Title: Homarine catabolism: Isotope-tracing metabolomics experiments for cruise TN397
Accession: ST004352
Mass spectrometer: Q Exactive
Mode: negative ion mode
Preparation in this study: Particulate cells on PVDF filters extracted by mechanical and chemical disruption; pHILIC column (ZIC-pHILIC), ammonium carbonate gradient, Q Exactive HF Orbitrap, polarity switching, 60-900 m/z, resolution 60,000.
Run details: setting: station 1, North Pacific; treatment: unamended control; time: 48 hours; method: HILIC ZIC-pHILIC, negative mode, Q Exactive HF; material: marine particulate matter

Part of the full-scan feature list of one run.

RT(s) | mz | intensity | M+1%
5 | 99.055 | 4.3e5 | -
5 | 110.024 | 3.8e5 | -
5 | 112.998 | 3.7e5 | -
5 | 112.003 | 1.7e5 | -
5 | 99.925 | 1.5e5 | -
5 | 112.015 | 1.0e5 | -
6 | 118.040 | 4.9e5 | -
6 | 123.055 | 4.9e5 | -
6 | 175.062 | 4.7e5 | -
6 | 138.030 | 4.4e5 | -
6 | 67.029 | 4.3e5 | -
6 | 94.029 | 4.3e5 | -
6 | 134.894 | 4.3e5 | -
6 | 149.046 | 4.1e5 | -
6 | 87.019 | 4.0e5 | -
6 | 84.019 | 3.8e5 | -
6 | 112.039 | 3.7e5 | -
6 | 101.035 | 3.1e5 | -
6 | 138.066 | 3.0e5 | -
6 | 146.035 | 3.0e5 | -
6 | 160.051 | 3.0e5 | -
6 | 162.067 | 2.9e5 | -
6 | 88.003 | 2.8e5 | -
6 | 173.046 | 2.7e5 | -
6 | 128.034 | 2.7e5 | -
6 | 189.078 | 2.6e5 | -
6 | 133.040 | 2.5e5 | -
6 | 126.030 | 2.5e5 | -
6 | 115.014 | 2.2e5 | -
6 | 154.061 | 1.8e5 | -
6 | 135.056 | 1.6e5 | -
6 | 132.019 | 1.5e5 | -
6 | 136.891 | 1.1e5 | -
6 | 80.024 | 9.0e4 | -
6 | 84.044 | 8.5e4 | -
6 | 129.018 | 6.5e4 | -
7 | 137.940 | 3.4e5 | -
7 | 140.965 | 3.3e5 | -
7 | 138.937 | 2.8e5 | -
7 | 190.073 | 1.1e5 | -
7 | 160.062 | 9.9e4 | -
8 | 176.932 | 3.9e5 | -
8 | 117.018 | 3.7e5 | -
8 | 180.942 | 3.0e5 | -
8 | 136.952 | 2.9e5 | -
8 | 115.003 | 2.2e5 | -
8 | 314.865 | 1.5e5 | -
8 | 165.019 | 1.3e5 | -
8 | 103.003 | 1.2e5 | -
9 | 124.087 | 4.5e5 | -
9 | 120.937 | 3.0e5 | -
9 | 144.975 | 2.3e5 | -
9 | 137.023 | 9.2e4 | -
10 | 336.859 | 4.5e5 | -
10 | 238.879 | 1.6e5 | -
10 | 63.991 | 1.5e5 | -
10 | 62.984 | 1.0e5 | -
10 | 201.078 | 9.3e4 | -
11 | 61.018 | 4.6e5 | -
11 | 260.874 | 2.8e5 | -
11 | 218.905 | 2.7e5 | -
11 | 95.951 | 2.7e5 | -
11 | 124.954 | 1.5e5 | -
11 | 134.915 | 1.4e5 | -
11 | 380.823 | 1.3e5 | -
11 | 96.713 | 1.1e5 | -
11 | 154.087 | 1.0e5 | -
11 | 184.967 | 8.9e4 | -
11 | 82.953 | 6.9e4 | -
12 | 166.957 | 2.5e5 | -
12 | 162.959 | 2.4e5 | -
12 | 97.009 | 2.1e5 | -
12 | 358.841 | 1.6e5 | -
12 | 456.809 | 1.3e5 | -
12 | 300.866 | 8.4e4 | -
13 | 122.967 | 2.4e5 | -
13 | 96.942 | 2.0e5 | -
13 | 176.997 | 1.2e5 | -
13 | 164.082 | 8.3e4 | -
14 | 224.906 | 3.8e5 | -
14 | 124.001 | 7.0e4 | -
14 | 94.004 | 6.7e4 | -
14 | 140.046 | 7.6e4 | -
14 | 151.062 | 5.9e4 | -
15 | 117.928 | 8.0e4 | -
16 | 188.939 | 1.2e5 | -
16 | 94.040 | 1.0e5 | -
16 | 151.039 | 6.6e4 | -
17 | 80.011 | 3.9e5 | -
17 | 99.044 | 7.4e4 | -
17 | 228.932 | 6.9e4 | -
18 | 259.840 | 6.7e4 | -
19 | 61.036 | 1.4e5 | -
19 | 115.050 | 8.7e4 | -
20 | 184.062 | 1.2e5 | -
20 | 225.089 | 9.5e4 | -
21 | 134.894 | 2.0e5 | -
21 | 235.121 | 8.4e4 | -
22 | 174.078 | 1.5e5 | -
22 | 214.081 | 1.2e5 | -
